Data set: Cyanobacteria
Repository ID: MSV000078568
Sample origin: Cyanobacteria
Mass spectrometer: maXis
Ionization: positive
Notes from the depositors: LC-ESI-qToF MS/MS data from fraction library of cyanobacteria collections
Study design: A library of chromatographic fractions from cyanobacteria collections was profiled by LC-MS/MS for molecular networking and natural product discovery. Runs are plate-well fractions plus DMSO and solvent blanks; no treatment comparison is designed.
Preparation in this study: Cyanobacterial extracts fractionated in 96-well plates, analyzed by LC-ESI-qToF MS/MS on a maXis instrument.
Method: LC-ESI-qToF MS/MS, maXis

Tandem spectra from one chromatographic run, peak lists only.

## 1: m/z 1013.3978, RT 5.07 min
525.280 100
526.283 49
527.287 15
511.296 14
481.289 13
467.308 10
482.287 8
423.247 7
504.308 4
985.559 4
483.290 4
495.270 4
441.257 4
251.052 4
512.305 4
442.261 4
473.401 4
571.336 4
533.277 3
560.282 3
467.385 3
543.308 3

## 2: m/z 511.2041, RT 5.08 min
467.313 100
468.316 35
469.320 6
469.259 4

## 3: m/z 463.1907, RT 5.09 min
461.319 100
421.269 61
263.098 50
133.096 41
262.969 41
299.241 41
273.230 39
401.929 39
211.155 36
387.222 36
361.130 35
443.208 35
453.103 35
440.160 34
408.779 33
424.251 33
367.129 33
438.721 33
168.042 32
179.106 32
425.235 32
135.112 31

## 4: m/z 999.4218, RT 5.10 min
511.301 100
467.311 42
512.304 33
495.271 13
468.315 10
513.306 9
525.279 7
526.279 5
496.277 5
559.265 4
469.317 3
503.300 3
557.298 3

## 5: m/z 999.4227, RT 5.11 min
511.301 100
467.311 41
512.303 37
495.267 27
468.313 18
525.279 13
497.280 7
481.285 7
513.305 6
503.300 5
496.276 5
526.284 5
469.319 4
355.231 3
555.328 3
511.241 3

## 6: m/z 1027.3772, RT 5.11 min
525.281 100
526.282 42
481.291 10
527.286 10
423.249 8
482.294 6
251.050 4
441.261 4
539.293 3

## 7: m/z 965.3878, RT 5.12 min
525.280 100
526.282 34
481.293 13
527.292 12
465.255 9
423.257 9
522.327 8
521.327 7
528.297 7
495.268 7
251.051 6
527.330 6
463.312 5
482.292 5
463.271 5
249.035 5
533.281 5
281.045 4
511.300 4
543.284 4
511.748 4
466.267 4

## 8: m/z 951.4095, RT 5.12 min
511.298 100
467.312 48
525.278 36
463.280 34
468.322 29
512.302 27
513.302 14
496.280 11
508.265 10
495.263 10
413.293 9
338.187 9
465.253 9
169.083 9
293.240 9
866.443 8
381.275 8
454.285 8
509.230 8
589.240 8
427.247 8
452.124 8

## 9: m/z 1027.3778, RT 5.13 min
525.278 100
526.283 29
481.291 14
527.284 11
423.251 6
251.050 5
503.296 4
441.262 4
541.263 4
1005.658 4
1025.558 4
482.295 4
548.265 3
474.067 3
529.285 3
533.333 3
543.319 3

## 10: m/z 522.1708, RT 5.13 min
481.290 100
251.051 60
482.294 45
423.250 33
463.280 20
503.300 17
441.254 13
125.021 10
435.252 10
485.285 9
451.249 9
479.268 9
273.211 8
429.256 8
363.151 8
483.311 8
149.134 7
259.248 7
497.287 6
188.064 6
207.063 6
378.249 6

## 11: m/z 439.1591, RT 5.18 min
273.221 100
437.232 94
257.230 91
255.212 67
311.225 66
149.134 55
239.094 55
328.920 48
376.139 46
185.142 45
390.694 45
188.152 43
271.212 43
367.075 43
370.821 43
135.084 42
159.115 42
217.192 42
306.972 41
163.106 41
424.295 40
405.454 39

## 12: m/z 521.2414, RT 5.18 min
503.331 100
471.310 86
472.305 40
441.287 34
504.337 32
149.023 27
257.223 26
177.162 26
161.130 25
479.163 25
229.124 24
457.326 24
241.129 23
286.108 23
171.034 23
503.802 23
153.053 22
481.266 22
215.073 21
443.267 21
281.218 21
444.939 20

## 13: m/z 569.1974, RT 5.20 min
525.318 100
525.278 70
149.023 51
470.211 47
567.284 37
481.308 32
369.224 31
273.228 30
396.248 30
496.280 29
526.284 28
472.206 27
249.035 27
501.255 27
551.312 26
175.071 25
205.018 25
272.078 25
480.235 25
483.275 25
297.182 25
458.250 25

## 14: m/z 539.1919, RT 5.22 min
265.067 100
537.278 77
273.260 45
454.954 45
341.178 43
498.537 42
497.287 41
497.227 40
324.195 39
401.689 39
495.264 39
249.937 37
257.161 37
344.133 37
535.288 37
217.047 36
456.212 36
408.935 36
145.104 35
414.219 34
426.889 34
479.289 34

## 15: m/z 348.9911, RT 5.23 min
347.172 100
333.247 83
199.143 79
211.016 78
294.151 75
296.140 74
315.188 74
230.978 73
293.142 71
280.135 70
255.066 69
303.025 65
346.282 64
173.091 62
314.263 62
317.061 61
175.113 60
109.097 58
232.143 58
259.127 58
290.001 58
311.121 58

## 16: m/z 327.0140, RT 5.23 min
251.045 100
152.061 67
215.024 63
242.142 59
273.238 37
228.095 33
168.055 33
217.857 31
301.672 29
282.174 27
234.039 26
318.113 26
225.091 26
229.098 26
264.122 25
305.141 24
151.053 23
153.069 23
233.038 23
285.282 23
189.100 23
139.073 22

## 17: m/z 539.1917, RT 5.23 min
265.066 100
537.317 77
139.033 45
537.252 41
214.974 36
511.293 36
493.287 34
499.256 31
266.066 30
410.882 30
523.319 30
188.157 28
519.307 28
537.187 28
340.886 27
431.217 26
73.878 25
189.166 25
267.086 25
451.288 25
296.264 24
194.010 24

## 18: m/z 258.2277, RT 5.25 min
214.155 100
144.125 92
239.145 90
111.115 87
133.977 87
173.076 80
215.024 80
54.996 77
256.255 77
240.262 74
226.973 72
165.161 70
201.176 69
135.004 66
207.175 64
240.148 64
256.297 64
98.103 62
219.101 62
245.045 61

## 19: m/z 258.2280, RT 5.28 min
149.127 100
189.166 84
256.267 72
256.293 66
227.123 55
204.975 51
237.105 51
256.233 51
111.046 50
197.974 49
196.912 47
216.052 47
105.087 45
155.088 45
177.928 45
202.162 45
238.148 45
202.196 44
256.055 43
145.075 42
241.269 41
135.113 40

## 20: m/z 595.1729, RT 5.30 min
539.303 100
275.233 70
527.291 66
219.028 60
148.121 52
295.141 49
133.099 48
592.714 48
189.056 47
275.100 47
173.136 44
555.671 44
257.222 43
349.087 42
139.035 42
171.118 42
243.105 42
301.126 42
281.059 41
322.114 41
434.235 41
455.265 41

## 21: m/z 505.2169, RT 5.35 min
455.278 100
487.307 63
456.279 39
273.221 32
149.021 28
463.276 26
488.303 25
147.005 23
485.285 22
213.074 21
473.285 20
187.036 20
275.238 16
453.255 16
377.246 16
189.166 15
464.282 15
199.061 14
457.287 14
484.275 13
181.049 12
165.122 12

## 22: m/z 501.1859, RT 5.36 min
455.276 100
487.303 56
463.279 41
473.287 25
167.033 21
464.279 19
147.006 19
179.035 19
213.076 19
437.265 18
485.285 16
149.023 15
255.207 14
285.148 13
177.160 12
273.224 12
274.225 12
187.032 11
423.253 11
499.347 11
455.335 11
257.221 11

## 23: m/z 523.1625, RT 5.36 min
520.246 100
495.266 78
480.273 52
451.283 46
503.326 45
521.243 44
479.234 44
443.278 41
479.275 38
502.228 37
464.279 36
245.012 35
153.055 32
203.032 32
444.275 30
481.276 30
520.295 30
123.117 27
482.283 26
521.300 26
191.183 26
214.167 26

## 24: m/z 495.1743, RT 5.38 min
451.278 100
453.264 59
452.282 57
297.216 31
493.290 27
399.451 25
492.288 23
312.245 22
490.162 22
315.159 21
454.258 21
478.218 21
288.908 21
484.141 20
235.136 19
331.179 19
329.238 19
477.244 19
365.145 18
214.076 18
226.949 17
311.166 17

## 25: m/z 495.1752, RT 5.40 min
451.280 100
452.283 39
453.260 10
453.289 9
493.281 8
357.204 8
413.231 7
408.272 7
384.708 7
456.241 7
378.226 7
451.363 7
395.216 7
457.700 6
127.069 6
351.219 6
287.122 6
345.105 6
190.097 5
443.278 5
449.289 5
274.205 5

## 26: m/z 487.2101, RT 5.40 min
449.228 100
455.276 37
450.236 20
187.143 17
393.241 14
151.111 14
239.094 14
437.263 13
447.245 13
471.336 13
156.095 12
469.254 12
149.137 12
271.173 12
215.140 11
211.114 11
451.262 11
113.100 11
174.037 11
344.157 11
468.293 11
255.173 10

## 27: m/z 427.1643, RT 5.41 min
413.272 100
277.151 88
409.229 88
235.090 84
249.108 81
135.077 79
161.129 79
167.032 69
163.116 68
187.147 68
153.052 67
121.118 66
191.143 64
222.083 63
229.112 63
263.124 63
407.251 62
425.267 62
175.079 61
186.917 57
281.222 57
107.086 55

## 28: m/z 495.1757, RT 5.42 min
451.158 100
452.161 24
453.159 7
448.149 5
493.177 4

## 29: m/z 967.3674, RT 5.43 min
495.135 100
496.137 30
451.157 26
452.163 8
497.139 7

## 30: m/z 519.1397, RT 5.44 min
517.111 100
477.128 32
439.123 22
298.983 13
481.115 12
499.174 11
448.650 10
501.095 10
244.946 10
448.142 10
517.171 10
478.134 10
491.106 9
148.989 8
127.077 8
391.146 8
468.665 8
105.040 7
396.171 7
154.993 7
203.976 7
515.088 7
